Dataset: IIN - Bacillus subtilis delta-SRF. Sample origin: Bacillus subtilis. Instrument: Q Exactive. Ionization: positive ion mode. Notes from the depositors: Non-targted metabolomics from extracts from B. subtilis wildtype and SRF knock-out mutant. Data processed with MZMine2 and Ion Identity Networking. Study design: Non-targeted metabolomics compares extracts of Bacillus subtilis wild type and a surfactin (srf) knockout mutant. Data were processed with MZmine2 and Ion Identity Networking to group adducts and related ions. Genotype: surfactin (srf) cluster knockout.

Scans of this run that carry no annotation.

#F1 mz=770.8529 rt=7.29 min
Dominant (>30%): m/z 90.9768 158.9644 226.9520
Intermediate (5-30%): m/z 362.9264 430.9116
Minor (<5%): m/z 294.9395

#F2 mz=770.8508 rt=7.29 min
Dominant (>30%): m/z 90.9768 158.9645 226.9520
Intermediate (5-30%): m/z 362.9273 430.9138
Minor (<5%): m/z 294.9395 729.4854

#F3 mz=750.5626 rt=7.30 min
Dominant (>30%): m/z 327.0782 705.5021
Intermediate (5-30%): m/z 453.2202 579.3591
Minor (<5%): m/z 85.1011 139.1762 155.0902 162.0147 222.2721 225.8056 379.8557 493.6791 553.6021 586.6776 707.6680

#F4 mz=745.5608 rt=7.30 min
Dominant (>30%): m/z 195.0032 745.5543
Intermediate (5-30%): m/z 633.4379
Minor (<5%): m/z 105.9475 139.8264 409.1832 490.1615 491.9243 519.8126 521.3093 551.5013

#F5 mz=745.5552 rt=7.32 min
Dominant (>30%): m/z 195.0032 745.5547
Intermediate (5-30%): m/z 521.3127 633.4324
Minor (<5%): m/z 200.9740 409.1840 599.5582

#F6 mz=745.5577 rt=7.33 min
Dominant (>30%): m/z 195.0031 745.5570
Intermediate (5-30%): m/z 633.4335
Minor (<5%): m/z 80.9498 117.8722 234.2530 268.2158 281.0724 409.1880 521.3118 715.6036

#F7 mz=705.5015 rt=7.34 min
Dominant (>30%): m/z 327.0774 579.3603 705.5068
Intermediate (5-30%): m/z 85.1015 91.9253 453.2199
Minor (<5%): m/z 454.9101

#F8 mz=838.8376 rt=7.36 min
Dominant (>30%): m/z 158.9644 226.9520
Intermediate (5-30%): m/z 90.9768 294.9386 362.9270 430.9150

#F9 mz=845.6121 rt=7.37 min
Dominant (>30%): m/z 233.0818 279.0862 297.0970 845.6124
Intermediate (5-30%): m/z 187.0751 189.0905 205.0868 251.0916 261.0762 785.5846
Minor (<5%): m/z 145.1021 207.1010 217.0856 317.1716 494.0394 673.4692 733.4850 740.8411

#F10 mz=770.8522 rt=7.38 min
Dominant (>30%): m/z 90.9768 158.9643 226.9520
Intermediate (5-30%): m/z 362.9270 430.9168
Minor (<5%): m/z 294.9400

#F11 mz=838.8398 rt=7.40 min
Dominant (>30%): m/z 158.9643 226.9520
Intermediate (5-30%): m/z 90.9767 294.9385 362.9271 430.9149

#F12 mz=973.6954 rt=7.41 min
Dominant (>30%): m/z 973.6960
Intermediate (5-30%): m/z 215.1075 243.1014 259.0973 261.1124 269.0827 287.0912 305.1014 315.0883 333.0971 351.1078 501.3180 689.4146 801.5446 913.6708
Minor (<5%): m/z 90.9049 532.8306

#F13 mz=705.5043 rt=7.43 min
Dominant (>30%): m/z 705.5128
Intermediate (5-30%): m/z 327.0782 453.2195 579.3590
Minor (<5%): m/z 85.1013 459.8274 593.3929 632.0997

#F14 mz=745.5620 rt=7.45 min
Dominant (>30%): m/z 745.5585
Intermediate (5-30%): m/z 195.0032 521.3105 633.4335
Minor (<5%): m/z 121.8409 270.2410 359.1562 376.7849 409.1841 508.4680 551.5042

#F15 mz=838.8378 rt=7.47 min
Dominant (>30%): m/z 90.9767 158.9643 226.9519 362.9277
Intermediate (5-30%): m/z 294.9392 430.9145

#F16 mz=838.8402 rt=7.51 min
Dominant (>30%): m/z 158.9646 226.9523
Intermediate (5-30%): m/z 90.9768 362.9271 430.9151
Minor (<5%): m/z 294.9393

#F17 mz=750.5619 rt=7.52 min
Dominant (>30%): m/z 327.0789 705.5052
Intermediate (5-30%): m/z 306.1793 440.7245 453.2182 567.2490 579.3599
Minor (<5%): m/z 105.0892 199.9722

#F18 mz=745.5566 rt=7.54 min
Dominant (>30%): m/z 195.0034 745.5535
Intermediate (5-30%): m/z 633.4344
Minor (<5%): m/z 122.8962 157.1346 180.8913 200.1759 353.7159 548.5987 551.4982

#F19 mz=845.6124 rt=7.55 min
Dominant (>30%): m/z 251.0926 279.0865 297.0971 845.6149
Intermediate (5-30%): m/z 205.0858 233.0811 261.0769 675.0402 785.5994
Minor (<5%): m/z 78.0554 144.9548 215.0712 254.0275 334.8562 789.2617

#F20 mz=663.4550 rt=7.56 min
Dominant (>30%): m/z 327.0788 383.1417 439.2043 495.2666 551.3298
Intermediate (5-30%): m/z 607.3917
Minor (<5%): m/z 251.0474 441.0541 663.4498

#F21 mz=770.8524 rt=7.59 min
Dominant (>30%): m/z 158.9644 226.9521
Intermediate (5-30%): m/z 90.9768 362.9275 430.9139
Minor (<5%): m/z 294.9404

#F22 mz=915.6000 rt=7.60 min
Dominant (>30%): m/z 915.6071
Intermediate (5-30%): m/z 85.0287 645.3482 673.3807 737.2922
Minor (<5%): m/z 209.2099 434.6911

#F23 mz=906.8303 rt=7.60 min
Dominant (>30%): m/z 90.9769 158.9644 226.9521
Intermediate (5-30%): m/z 362.9265 430.9129
Minor (<5%): m/z 294.9379

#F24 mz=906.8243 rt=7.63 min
Dominant (>30%): m/z 90.9768 158.9646 226.9521
Intermediate (5-30%): m/z 362.9281 430.9139
Minor (<5%): m/z 226.9740 533.5997

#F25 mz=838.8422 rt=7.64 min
Dominant (>30%): m/z 158.9645 226.9521
Intermediate (5-30%): m/z 90.9770 362.9271 430.9148
Minor (<5%): m/z 91.9255 294.9380

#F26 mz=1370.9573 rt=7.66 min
Dominant (>30%): m/z 439.2043 495.2667 551.3294 607.3922 663.4556
Intermediate (5-30%): m/z 383.1412 708.5113
Minor (<5%): m/z 327.0805 842.7387 1175.9982

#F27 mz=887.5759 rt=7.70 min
Dominant (>30%): m/z 645.3464 887.5717
Intermediate (5-30%): m/z 751.5080
Minor (<5%): m/z 167.9800 174.8598 405.1402 407.8965 574.7571

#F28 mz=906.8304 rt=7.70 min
Dominant (>30%): m/z 158.9644 226.9521
Intermediate (5-30%): m/z 90.9768 362.9271 430.9145
Minor (<5%): m/z 294.9391 498.9007

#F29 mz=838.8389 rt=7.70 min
Dominant (>30%): m/z 158.9645 226.9521
Intermediate (5-30%): m/z 90.9768 362.9272 430.9148
Minor (<5%): m/z 294.9388

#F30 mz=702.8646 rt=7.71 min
Dominant (>30%): m/z 90.9768 158.9645 226.9521
Intermediate (5-30%): m/z 362.9272
Minor (<5%): m/z 294.9386 430.9153

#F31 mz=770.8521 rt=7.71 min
Dominant (>30%): m/z 90.9768 158.9645 226.9521
Intermediate (5-30%): m/z 362.9272 430.9142
Minor (<5%): m/z 294.9384
